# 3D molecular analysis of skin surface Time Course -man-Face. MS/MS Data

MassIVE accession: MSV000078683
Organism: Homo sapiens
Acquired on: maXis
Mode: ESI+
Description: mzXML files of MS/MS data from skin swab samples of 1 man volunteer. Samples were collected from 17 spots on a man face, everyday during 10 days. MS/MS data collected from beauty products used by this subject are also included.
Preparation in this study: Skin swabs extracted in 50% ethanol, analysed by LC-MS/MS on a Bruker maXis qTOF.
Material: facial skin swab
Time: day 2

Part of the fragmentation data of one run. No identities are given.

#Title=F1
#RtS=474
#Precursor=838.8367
158.958|24%
177.128|30%
184.076|33%
198.038|32%
226.945|100%
227.127|28%
227.967|50%
313.134|34%
360.236|39%
363.197|27%
426.818|41%
430.932|35%
431.911|35%
466.512|22%
498.900|31%
507.387|33%
566.858|28%
566.894|55%
630.378|29%
654.459|24%
685.542|24%
700.980|39%
701.338|37%
702.873|35%
704.858|28%
705.117|35%
729.396|26%
748.679|29%
751.688|29%
793.652|26%
794.039|25%
819.528|29%
820.628|27%
835.538|29%
836.094|27%
836.687|33%

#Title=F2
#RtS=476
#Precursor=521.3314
228.830|31%
366.797|45%
385.146|51%
385.224|31%
405.500|45%
407.193|78%
453.336|51%
473.835|43%
516.280|40%
518.330|97%
518.839|100%
519.273|57%
519.328|42%
519.360|43%
519.809|15%

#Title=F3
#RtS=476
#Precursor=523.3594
184.885|4%
226.944|3%
235.093|4%
243.908|3%
254.143|5%
283.796|4%
298.892|3%
302.180|3%
320.225|4%
335.774|4%
385.245|4%
386.230|4%
444.339|5%
444.906|3%
453.337|3%
456.015|3%
481.339|5%
493.825|3%
501.350|4%
504.367|3%
516.426|5%
517.516|3%
520.352|6%
521.286|7%
521.354|8%
523.359|100%

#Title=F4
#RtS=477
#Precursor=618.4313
191.104|77%
207.163|69%
221.188|63%
225.176|92%
239.250|96%
263.124|88%
277.127|85%
280.150|52%
317.176|75%
365.142|100%
378.288|77%
407.202|85%
414.063|52%
434.892|69%
461.335|81%
475.259|50%
502.884|73%
514.329|73%
549.383|54%
554.325|88%
573.360|44%

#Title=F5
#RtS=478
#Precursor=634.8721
158.963|30%
163.169|22%
170.108|30%
193.123|38%
197.979|29%
205.162|24%
226.948|100%
243.936|48%
270.867|13%
301.132|30%
362.927|50%
429.339|26%
430.754|29%
430.919|54%
445.354|29%
498.892|24%
537.227|17%
545.359|25%
565.352|26%
567.896|28%
590.765|9%
592.338|38%
595.670|10%
603.130|11%
617.364|34%
631.463|28%
631.538|25%
632.407|31%

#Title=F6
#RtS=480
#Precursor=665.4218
109.094|27%
192.076|45%
211.091|39%
233.171|28%
280.840|31%
310.996|20%
321.183|34%
394.897|37%
421.337|39%
458.397|45%
475.279|29%
483.224|4%
495.253|23%
498.896|43%
525.345|20%
530.847|20%
531.370|26%
551.384|36%
552.353|37%
556.884|34%
601.362|48%
643.729|30%
649.418|11%
651.565|36%
661.458|30%
662.103|23%
662.405|23%
662.451|27%
663.374|35%
663.420|24%
663.493|22%
665.430|100%

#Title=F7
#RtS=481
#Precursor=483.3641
153.089|10%
157.124|10%
171.101|9%
226.096|13%
227.130|18%
239.225|9%
296.241|14%
341.299|8%
344.232|13%
375.008|10%
415.314|11%
423.024|9%
436.806|10%
437.364|4%
442.092|3%
444.418|11%
481.317|14%
481.443|5%
481.823|12%
483.368|100%

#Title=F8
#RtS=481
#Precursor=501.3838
107.081|27%
153.947|23%
158.963|20%
184.860|16%
193.109|21%
223.090|24%
226.953|100%
227.130|46%
227.958|33%
228.125|20%
245.137|19%
245.789|15%
245.864|4%
246.142|20%
294.943|21%
313.273|22%
362.928|18%
373.218|20%
399.260|26%
430.853|19%
430.899|21%
431.244|11%
447.385|22%
481.338|11%
481.386|27%
483.021|13%
483.364|61%
484.374|18%
484.842|6%
485.372|33%
498.372|18%
499.354|23%
501.389|15%

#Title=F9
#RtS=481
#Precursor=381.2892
243.936|66%
273.017|51%
278.722|53%
280.326|89%
281.901|100%
334.039|77%
340.344|57%
360.720|85%
378.303|70%

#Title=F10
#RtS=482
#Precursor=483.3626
167.110|23%
184.890|25%
227.127|20%
272.261|21%
282.898|26%
349.191|20%
375.899|21%
402.932|20%
415.323|30%
443.353|20%
473.147|7%
481.304|20%
481.348|21%
483.369|100%

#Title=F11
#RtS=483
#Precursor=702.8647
98.020|31%
158.969|31%
158.996|9%
218.144|17%
226.945|16%
247.126|17%
249.164|17%
281.077|25%
294.862|14%
329.158|15%
362.925|21%
363.926|14%
366.181|10%
366.722|6%
399.229|32%
420.865|17%
429.339|29%
430.912|100%
431.941|26%
498.896|34%
499.297|19%
500.913|14%
501.318|12%
539.389|14%
545.364|12%
545.945|19%
565.873|27%
566.858|15%
572.764|12%
633.420|30%
634.859|20%
635.471|7%
657.401|14%
674.380|26%
691.910|12%
699.454|27%

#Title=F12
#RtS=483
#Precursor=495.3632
147.024|63%
226.952|100%
227.202|43%
351.139|67%
354.885|44%
356.913|33%
363.922|38%
381.300|55%
382.301|39%
395.302|48%
430.912|23%
462.331|31%
479.424|51%
492.313|40%
493.227|36%
493.289|48%
493.360|39%

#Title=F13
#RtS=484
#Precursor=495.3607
158.968|18%
175.157|16%
207.102|9%
226.954|23%
227.184|7%
228.133|16%
313.811|14%
362.927|30%
373.872|13%
381.297|16%
382.297|19%
392.316|14%
429.154|19%
430.936|12%
454.384|13%
478.357|10%
493.223|14%
493.385|16%
495.367|100%

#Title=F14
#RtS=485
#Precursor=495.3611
106.952|10%
156.120|14%
158.968|8%
171.062|12%
208.960|8%
226.951|49%
255.220|10%
261.831|7%
270.847|13%
271.913|9%
277.213|13%
294.944|7%
362.901|8%
362.931|8%
381.006|9%
381.285|11%
382.316|14%
385.225|7%
395.159|11%
425.894|9%
434.754|8%
437.684|9%
455.152|10%
455.819|9%
456.129|8%
457.111|10%
475.392|10%
478.100|6%
479.384|6%
489.939|8%
490.023|7%
492.250|10%
492.988|25%
493.227|9%
493.501|14%
495.366|100%

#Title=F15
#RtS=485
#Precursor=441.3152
135.114|27%
136.102|16%
137.135|27%
183.836|14%
226.965|30%
234.779|3%
278.118|18%
337.296|20%
373.152|24%
373.237|18%
385.236|33%
397.012|16%
397.271|28%
400.677|16%
421.224|31%
423.241|21%
439.310|18%
439.342|25%
439.781|23%
441.320|100%

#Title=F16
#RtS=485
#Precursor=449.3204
90.980|30%
111.087|28%
200.959|8%
243.945|21%
303.297|14%
304.856|15%
311.927|20%
381.289|38%
382.308|23%
396.458|10%
403.275|17%
416.260|22%
449.326|100%

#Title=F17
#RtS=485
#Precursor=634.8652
107.956|24%
143.085|38%
158.964|48%
197.132|30%
226.953|34%
227.961|37%
230.928|35%
247.101|32%
250.175|35%
251.185|28%
268.116|29%
280.236|27%
300.928|25%
323.187|35%
362.927|67%
380.279|45%
384.811|28%
425.327|22%
426.395|26%
430.916|100%
442.197|25%
465.305|25%
495.346|18%
497.355|19%
497.386|38%
498.907|44%
503.347|28%
566.901|23%
569.325|25%
587.350|18%
589.338|21%
589.377|23%
631.348|31%
632.418|28%
633.337|29%
634.873|25%

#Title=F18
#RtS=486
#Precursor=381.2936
175.173|4%
184.033|40%
240.032|29%
265.227|32%
266.915|4%
301.886|28%
334.057|29%
337.383|20%
379.217|16%
381.297|100%

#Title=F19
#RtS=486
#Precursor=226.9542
90.979|29%
99.964|33%
143.958|28%
151.106|31%
158.964|100%
159.966|28%
175.147|19%
184.982|26%
202.007|26%
203.140|10%
207.131|22%
209.130|19%
212.023|23%

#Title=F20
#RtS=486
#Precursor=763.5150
110.974|45%
158.963|26%
159.079|28%
200.954|26%
216.762|34%
220.940|22%
226.954|26%
233.071|24%
280.877|20%
339.144|20%
362.927|30%
381.286|25%
404.353|21%
424.889|18%
463.277|25%
488.879|36%
491.351|24%
508.222|26%
557.149|25%
566.887|25%
625.855|18%
628.872|26%
641.864|25%
669.170|20%
680.939|24%
687.019|22%
698.128|19%
713.456|21%
719.508|20%
734.944|30%
747.488|20%
758.564|20%
759.671|23%
759.913|28%
761.538|25%
763.520|100%

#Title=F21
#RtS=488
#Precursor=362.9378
149.017|23%
158.962|25%
226.950|100%
227.181|6%
227.953|8%
252.866|22%
283.163|31%
361.186|28%
361.220|15%
361.311|35%

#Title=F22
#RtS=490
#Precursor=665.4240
157.084|14%
158.963|16%
195.064|18%
223.092|20%
226.953|19%
238.167|18%
250.262|20%
276.130|20%
294.811|31%
353.148|14%
361.412|6%
380.147|19%
392.351|8%
424.900|18%
428.349|16%
430.909|15%
482.763|17%
492.396|21%
527.305|18%
595.418|16%
597.265|13%
616.439|6%
620.404|14%
631.458|15%
634.886|13%
643.579|10%
646.622|18%
657.161|12%
662.442|20%
663.431|18%
665.421|100%

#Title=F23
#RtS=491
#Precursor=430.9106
102.087|15%
158.835|9%
158.963|12%
226.951|100%
227.958|11%
245.037|11%
263.134|18%
283.792|8%
294.934|12%
306.677|13%
362.931|9%
387.176|10%
387.333|12%
390.713|3%
391.216|10%
393.219|6%
428.230|14%
429.248|13%

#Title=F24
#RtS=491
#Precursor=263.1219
140.170|3%
151.848|4%
223.955|21%
231.091|31%
261.130|70%
263.124|100%

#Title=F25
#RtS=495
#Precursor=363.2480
90.995|7%
92.869|25%
144.979|26%
149.024|36%
158.962|34%
226.952|100%
249.202|35%
316.821|10%
323.148|29%
360.312|21%
361.261|26%
361.337|41%
363.250|36%

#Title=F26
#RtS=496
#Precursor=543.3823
132.988|12%
135.001|16%
162.938|12%
163.105|8%
178.998|9%
270.977|14%
271.005|14%
272.981|10%
306.896|8%
336.943|11%
337.117|11%
340.939|10%
341.163|15%
409.708|6%
411.353|8%
430.904|12%
432.789|7%
435.356|6%
447.895|8%
448.852|6%
456.835|12%
464.379|15%
469.747|9%
473.269|7%
475.944|10%
479.319|12%
499.333|10%
501.349|12%
509.412|9%
515.205|9%
540.356|14%
541.380|7%
541.453|6%
541.493|15%
541.573|12%
543.387|100%

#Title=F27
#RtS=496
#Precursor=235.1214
115.964|69%
141.168|87%
220.204|100%
221.819|12%
233.132|73%

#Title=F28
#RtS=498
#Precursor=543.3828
141.867|20%
217.160|27%
476.369|24%
511.278|20%
528.769|18%
539.181|11%
539.921|5%
540.332|25%
543.383|100%

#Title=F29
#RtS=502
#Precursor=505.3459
97.098|10%
158.958|7%
221.117|12%
242.930|9%
246.142|11%
247.051|8%
249.111|14%
259.021|8%
279.208|9%
320.869|6%
321.861|10%
322.869|7%
339.360|11%
345.267|9%
362.929|8%
381.678|12%
389.844|7%
435.161|8%
450.916|5%
463.341|7%
467.200|6%
468.350|8%
470.212|6%
472.260|10%
474.286|8%
479.842|12%
479.973|11%
502.383|10%
503.200|10%
503.303|35%
503.335|16%
503.374|11%
503.419|8%
503.789|10%
503.821|6%
505.350|100%

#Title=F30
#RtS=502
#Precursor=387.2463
252.885|19%
346.077|15%
384.147|10%
385.256|15%
387.247|100%

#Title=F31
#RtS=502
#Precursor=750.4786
109.101|57%
133.983|65%
147.118|58%
158.961|67%
191.104|53%
226.953|73%
306.001|100%
313.116|65%
329.255|73%
431.126|53%
434.791|58%
482.780|68%
511.385|58%
515.336|58%
523.382|57%
531.412|62%
547.354|57%
561.379|55%
564.378|63%
625.376|58%
679.475|65%
686.934|65%
693.348|53%
695.321|68%
696.383|77%
709.390|70%
710.363|95%
710.417|53%
711.371|57%
713.408|68%
715.403|60%
718.493|52%
747.449|57%
747.490|95%
747.532|70%
748.962|70%

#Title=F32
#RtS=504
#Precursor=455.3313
202.086|16%
261.101|5%
300.870|17%
331.121|7%
382.351|29%
397.084|5%
453.332|28%
453.498|18%
453.659|12%
455.333|100%

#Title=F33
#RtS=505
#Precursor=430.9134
146.994|14%
155.864|14%
158.961|9%
171.791|20%
226.951|100%
227.844|7%
227.952|14%
265.068|14%
292.070|14%
294.947|17%
333.112|5%
340.340|12%
365.179|10%
428.271|12%
428.440|26%
429.249|13%

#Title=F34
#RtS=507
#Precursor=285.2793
111.078|95%
153.126|100%
157.127|76%
187.988|95%
188.007|58%
216.920|24%
283.223|74%

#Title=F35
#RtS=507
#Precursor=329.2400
138.005|33%
232.986|32%
286.280|62%
329.240|100%

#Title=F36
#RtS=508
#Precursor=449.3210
100.118|19%
214.914|4%
226.953|20%
242.912|9%
259.022|20%
283.247|12%
381.166|15%
385.108|11%
393.354|12%
403.164|20%
423.877|11%
429.249|15%
435.340|15%
435.457|17%
444.474|10%
447.209|13%
447.294|17%
449.322|100%

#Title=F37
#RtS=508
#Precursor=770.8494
158.962|44%
159.966|17%
226.947|37%
259.085|27%
269.118|25%
294.945|28%
327.233|21%
346.800|19%
362.924|31%
390.309|18%
400.217|25%
423.221|15%
430.906|100%
441.341|22%
469.277|17%
487.257|20%
498.907|50%
500.949|17%
566.893|21%
634.867|30%
634.901|22%
635.903|17%
636.892|20%
637.907|18%
665.480|18%
679.456|17%
696.804|21%
702.659|22%
702.852|24%
702.864|15%
704.818|19%
767.449|16%
767.923|22%
768.457|17%
768.493|23%
768.596|18%

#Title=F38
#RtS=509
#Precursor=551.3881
141.943|42%
142.938|57%
215.107|69%
226.950|51%
228.202|55%
243.061|19%
255.045|21%
261.857|46%
272.245|72%
280.897|37%
294.924|45%
298.344|52%
336.916|45%
362.932|37%
363.926|19%
385.315|57%
387.224|61%
404.380|82%
410.337|21%
450.279|30%
454.342|63%
466.238|39%
484.966|54%
498.897|24%
537.399|24%
543.869|78%
547.840|46%
549.052|67%
549.370|60%
551.390|100%

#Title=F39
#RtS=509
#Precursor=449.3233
174.934|29%
225.047|38%
226.953|30%
235.142|61%
238.238|37%
259.021|18%
312.033|27%
314.926|17%
351.818|25%
447.070|15%
447.306|37%
449.330|100%

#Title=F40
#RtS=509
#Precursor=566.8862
158.969|35%
186.137|25%
187.114|27%
209.069|24%
211.141|35%
226.951|43%
227.271|21%
273.162|44%
294.945|80%
298.191|21%
350.904|35%
362.926|100%
362.970|11%
363.932|31%
364.895|26%
364.933|42%
367.180|26%
411.907|20%
422.509|29%
427.852|21%
430.915|58%
431.925|21%
432.206|16%
432.273|24%
432.906|35%
435.170|23%
478.266|37%
498.906|42%
506.425|29%
531.129|24%
534.671|26%
547.365|39%
565.131|11%
565.362|27%
566.883|15%
